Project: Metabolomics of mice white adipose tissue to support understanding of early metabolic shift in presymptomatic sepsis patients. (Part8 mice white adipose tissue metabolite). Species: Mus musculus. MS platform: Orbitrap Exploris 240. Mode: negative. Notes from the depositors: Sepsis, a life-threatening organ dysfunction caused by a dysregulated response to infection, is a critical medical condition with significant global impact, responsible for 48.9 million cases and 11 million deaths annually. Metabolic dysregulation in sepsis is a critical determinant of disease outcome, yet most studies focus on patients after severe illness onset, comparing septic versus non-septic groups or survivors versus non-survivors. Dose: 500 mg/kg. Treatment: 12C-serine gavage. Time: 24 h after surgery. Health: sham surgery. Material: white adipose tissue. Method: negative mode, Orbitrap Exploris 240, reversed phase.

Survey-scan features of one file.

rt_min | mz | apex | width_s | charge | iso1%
0.04 | 351.828 | 6.4e4 | 6 | - | -
0.05 | 347.832 | 1.2e5 | 6 | - | -
0.05 | 228.908 | 2.6e4 | 7 | - | -
0.07 | 349.829 | 9.2e4 | 6 | - | -
0.07 | 252.916 | 7.6e4 | 8 | - | -
0.11 | 654.719 | 5.5e4 | 7 | - | -
0.11 | 108.989 | 5.4e4 | 13 | - | -
0.11 | 237.930 | 5.3e4 | 61 | - | -
0.11 | 646.687 | 2.7e4 | 6 | - | -
0.12 | 133.907 | 1.1e5 | 17 | - | -
0.12 | 334.880 | 6.1e4 | 15 | - | -
0.12 | 229.937 | 3.3e4 | 17 | - | -
0.12 | 119.932 | 2.9e4 | 18 | - | -
0.14 | 102.934 | 9.8e4 | 34 | - | -
0.14 | 274.859 | 9.6e4 | 39 | - | -
0.14 | 232.931 | 7.2e4 | 37 | - | -
0.14 | 100.904 | 5.7e4 | 11 | - | -
0.14 | 509.797 | 4.9e4 | 11 | - | -
0.14 | 201.932 | 4.0e4 | 7 | - | -
0.14 | 339.838 | 3.9e4 | 12 | - | -
0.14 | 321.872 | 3.6e4 | 18 | - | -
0.14 | 486.787 | 3.0e4 | 11 | - | -
0.14 | 492.794 | 2.6e4 | 6 | - | -
0.15 | 494.790 | 1.3e5 | 16 | 1 | 25
0.15 | 349.867 | 8.2e4 | 7 | - | -
0.15 | 482.790 | 8.1e4 | 12 | 1 | 26
0.15 | 184.957 | 8.1e4 | 15 | - | -
0.15 | 611.718 | 7.0e4 | 7 | 1 | 28
0.15 | 498.785 | 7.0e4 | 56 | - | -
0.15 | 408.789 | 6.2e4 | 8 | - | -
0.15 | 262.858 | 6.1e4 | 6 | - | -
0.15 | 280.869 | 5.6e4 | 7 | - | -
0.15 | 252.830 | 4.3e4 | 15 | - | -
0.15 | 556.720 | 4.2e4 | 6 | - | -
0.15 | 322.879 | 4.2e4 | 9 | - | -
0.15 | 306.868 | 3.2e4 | 6 | - | -
0.15 | 558.717 | 3.0e4 | 11 | - | -
0.15 | 300.832 | 2.9e4 | 6 | - | -
0.15 | 566.721 | 2.9e4 | 9 | - | -
0.15 | 325.833 | 2.8e4 | 13 | - | -
0.16 | 175.961 | 3.0e4 | 10 | - | -
0.16 | 292.869 | 3.0e4 | 15 | - | -
0.16 | 533.775 | 2.8e4 | 17 | - | -
0.16 | 420.790 | 2.7e4 | 18 | - | -
0.17 | 330.887 | 7.5e4 | 14 | - | -
0.17 | 335.862 | 5.1e4 | 15 | - | -
0.17 | 294.869 | 2.6e4 | 6 | - | -
0.18 | 100.905 | 1.2e5 | 15 | - | -
0.18 | 182.897 | 1.0e5 | 21 | - | -
0.18 | 178.880 | 6.9e4 | 15 | - | -
0.18 | 298.835 | 6.3e4 | 11 | - | -
0.18 | 212.882 | 5.8e4 | 13 | - | -
0.18 | 102.902 | 5.6e4 | 10 | - | -
0.18 | 255.770 | 5.6e4 | 14 | - | -
0.18 | 337.861 | 5.0e4 | 11 | - | -
0.18 | 316.801 | 4.5e4 | 13 | - | -
0.18 | 92.920 | 4.5e4 | 16 | - | -
0.18 | 342.871 | 4.2e4 | 13 | - | -
0.18 | 196.805 | 4.1e4 | 4 | - | -
0.18 | 599.718 | 3.7e4 | 14 | - | -
0.18 | 562.728 | 3.3e4 | 31 | - | -
0.18 | 476.819 | 3.2e4 | 17 | - | -
0.18 | 123.911 | 3.2e4 | 16 | - | -
0.18 | 108.936 | 3.0e4 | 19 | - | -
0.19 | 159.869 | 1.3e5 | 24 | - | -
0.19 | 416.797 | 8.1e4 | 38 | - | -
0.19 | 121.913 | 6.3e4 | 14 | - | -
0.19 | 253.773 | 4.4e4 | 11 | - | -
0.19 | 198.803 | 4.0e4 | 12 | - | -
0.19 | 318.798 | 3.3e4 | 11 | - | -
0.19 | 257.768 | 2.9e4 | 11 | - | -
0.19 | 324.835 | 2.8e4 | 15 | - | -
0.21 | 343.870 | 3.4e4 | 16 | - | -
0.23 | 447.815 | 3.3e4 | 21 | - | -
0.23 | 152.925 | 2.7e4 | 10 | - | -
0.24 | 320.858 | 3.0e4 | 17 | - | -
0.24 | 178.815 | 3.0e4 | 11 | - | -
0.25 | 236.759 | 7.4e4 | 10 | - | -
0.26 | 461.795 | 1.3e5 | 51 | - | -
0.26 | 138.860 | 9.5e4 | 24 | - | -
0.26 | 210.884 | 5.9e4 | 16 | - | -
0.26 | 270.866 | 4.3e4 | 17 | - | -
0.26 | 172.938 | 4.0e4 | 36 | - | -
0.26 | 406.768 | 2.7e4 | 32 | - | -
0.28 | 164.836 | 4.4e4 | 16 | - | -
0.28 | 215.926 | 3.8e4 | 40 | - | -
0.28 | 301.885 | 2.7e4 | 19 | - | -
0.29 | 345.868 | 3.3e4 | 28 | - | -
0.29 | 169.945 | 3.2e4 | 43 | - | -
0.30 | 334.838 | 1.1e5 | 28 | 1 | 19
0.31 | 142.947 | 4.7e4 | 40 | - | -
0.31 | 459.799 | 3.7e4 | 32 | - | -
0.32 | 126.952 | 2.8e4 | 32 | - | -
0.32 | 175.942 | 2.6e4 | 55 | - | -
0.36 | 196.941 | 1.1e5 | 49 | - | -
0.36 | 119.908 | 5.1e4 | 6 | - | -
0.36 | 150.876 | 3.2e4 | 5 | - | -
0.36 | 107.907 | 2.9e4 | 5 | - | -
0.41 | 260.838 | 2.9e4 | 24 | - | -
0.42 | 197.940 | 1.2e5 | 38 | - | -
0.42 | 200.933 | 7.8e4 | 45 | - | -
0.42 | 462.797 | 3.9e4 | 51 | - | -
0.42 | 424.805 | 3.6e4 | 27 | - | -
0.43 | 171.941 | 3.0e4 | 40 | - | -
0.46 | 188.908 | 3.8e4 | 14 | - | -
0.47 | 336.835 | 4.9e4 | 21 | - | -
0.47 | 313.869 | 3.0e4 | 39 | - | -
0.48 | 463.794 | 1.3e5 | 47 | 1 | 23
0.48 | 199.936 | 7.4e4 | 46 | - | -
0.49 | 315.864 | 1.2e5 | 44 | - | -
0.50 | 383.851 | 2.7e4 | 26 | - | -
0.52 | 91.912 | 1.1e5 | 51 | - | -
0.52 | 218.868 | 2.8e4 | 12 | - | -
0.52 | 106.944 | 2.6e4 | 47 | - | -
0.53 | 216.870 | 4.2e4 | 17 | - | -
0.53 | 543.803 | 3.1e4 | 20 | - | -
0.53 | 228.897 | 2.8e4 | 35 | - | -
0.54 | 346.865 | 5.7e4 | 54 | - | -
0.54 | 168.946 | 3.3e4 | 51 | - | -
0.55 | 387.794 | 3.4e4 | 39 | - | -
0.55 | 418.797 | 3.1e4 | 37 | - | -
0.61 | 85.947 | 1.3e5 | 3 | - | -
0.61 | 143.884 | 1.3e5 | 45 | - | -
0.61 | 119.908 | 1.2e5 | 4 | - | -
0.61 | 169.907 | 9.5e4 | 44 | - | -
0.61 | 242.887 | 7.8e4 | 39 | - | -
0.61 | 155.910 | 6.9e4 | 47 | - | -
0.61 | 101.934 | 6.0e4 | 6 | - | -
0.61 | 130.936 | 4.2e4 | 4 | - | -
0.61 | 115.921 | 4.2e4 | 3 | - | -
0.61 | 134.895 | 4.2e4 | 4 | - | -
0.61 | 99.926 | 4.1e4 | 4 | - | -
0.61 | 261.851 | 3.1e4 | 13 | - | -
0.61 | 121.906 | 2.9e4 | 9 | - | -
0.61 | 232.859 | 2.8e4 | 32 | - | -
0.64 | 455.759 | 3.3e4 | 41 | - | -
0.64 | 218.868 | 2.9e4 | 29 | - | -
0.67 | 455.786 | 3.7e4 | 56 | - | -
0.69 | 195.907 | 4.3e4 | 36 | - | -
0.70 | 145.881 | 7.5e4 | 40 | - | -
0.70 | 255.822 | 4.8e4 | 42 | - | -
0.70 | 265.851 | 4.8e4 | 47 | - | -
0.70 | 173.876 | 3.7e4 | 32 | - | -
0.70 | 214.893 | 2.6e4 | 21 | - | -
0.71 | 223.839 | 2.7e4 | 42 | - | -
0.72 | 183.848 | 3.0e4 | 53 | - | -
0.72 | 128.871 | 2.7e4 | 35 | - | -
0.74 | 133.907 | 1.3e5 | 7 | - | -
0.74 | 125.899 | 6.3e4 | 44 | - | -
0.74 | 208.934 | 3.1e4 | 16 | - | -
0.76 | 179.842 | 3.5e4 | 37 | - | -
0.77 | 213.873 | 1.3e5 | 38 | - | -
0.77 | 85.947 | 1.1e5 | 3 | - | -
0.77 | 119.908 | 1.0e5 | 3 | - | -
0.77 | 197.808 | 9.1e4 | 33 | - | -
0.77 | 148.879 | 8.0e4 | 47 | - | -
0.77 | 228.846 | 6.9e4 | 28 | - | -
0.77 | 195.811 | 6.8e4 | 32 | - | -
0.77 | 101.934 | 5.8e4 | 3 | - | -
0.77 | 171.879 | 5.3e4 | 37 | - | -
0.77 | 115.921 | 4.5e4 | 4 | - | -
0.77 | 203.844 | 4.0e4 | 32 | - | -
0.77 | 191.867 | 3.6e4 | 35 | - | -
0.77 | 224.921 | 3.1e4 | 44 | - | -
0.79 | 102.934 | 8.2e4 | 18 | - | -
0.79 | 352.853 | 8.1e4 | 32 | - | -
0.79 | 210.879 | 5.8e4 | 28 | - | -
0.79 | 230.843 | 3.8e4 | 35 | - | -
0.81 | 159.894 | 4.5e4 | 26 | - | -
0.83 | 181.907 | 3.2e4 | 39 | - | -
0.85 | 151.897 | 4.4e4 | 53 | - | -
0.87 | 123.878 | 1.1e5 | 47 | - | -
0.87 | 141.913 | 5.5e4 | 43 | - | -
0.87 | 240.872 | 4.7e4 | 39 | - | -
0.87 | 177.845 | 3.2e4 | 45 | - | -
0.88 | 122.894 | 6.0e4 | 48 | - | -
0.88 | 205.936 | 5.7e4 | 49 | - | -
0.88 | 283.856 | 5.5e4 | 21 | - | -
0.88 | 257.819 | 5.1e4 | 42 | - | -
0.88 | 75.009 | 3.3e4 | 45 | - | -
0.88 | 285.853 | 3.0e4 | 24 | - | -
0.88 | 267.887 | 3.0e4 | 23 | - | -
0.88 | 295.882 | 2.8e4 | 20 | - | -
0.91 | 320.864 | 3.5e4 | 45 | - | -
0.91 | 267.848 | 3.2e4 | 50 | - | -
0.92 | 236.930 | 1.1e5 | 63 | - | -
0.94 | 303.913 | 7.5e4 | 23 | - | -
0.94 | 275.919 | 7.4e4 | 20 | - | -
0.94 | 103.920 | 5.2e4 | 60 | - | -
0.96 | 293.885 | 7.8e4 | 26 | - | -
0.96 | 125.899 | 6.0e4 | 7 | - | -
0.96 | 216.871 | 3.5e4 | 4 | - | -
0.96 | 208.935 | 2.7e4 | 15 | - | -
0.97 | 199.805 | 4.0e4 | 29 | - | -
0.98 | 265.890 | 7.2e4 | 26 | - | -
0.98 | 165.844 | 6.5e4 | 33 | - | -
0.98 | 246.965 | 3.7e4 | 30 | - | -
0.98 | 257.857 | 2.8e4 | 53 | - | -
0.99 | 133.907 | 1.2e5 | 16 | - | -
1.01 | 248.904 | 8.7e4 | 48 | - | -
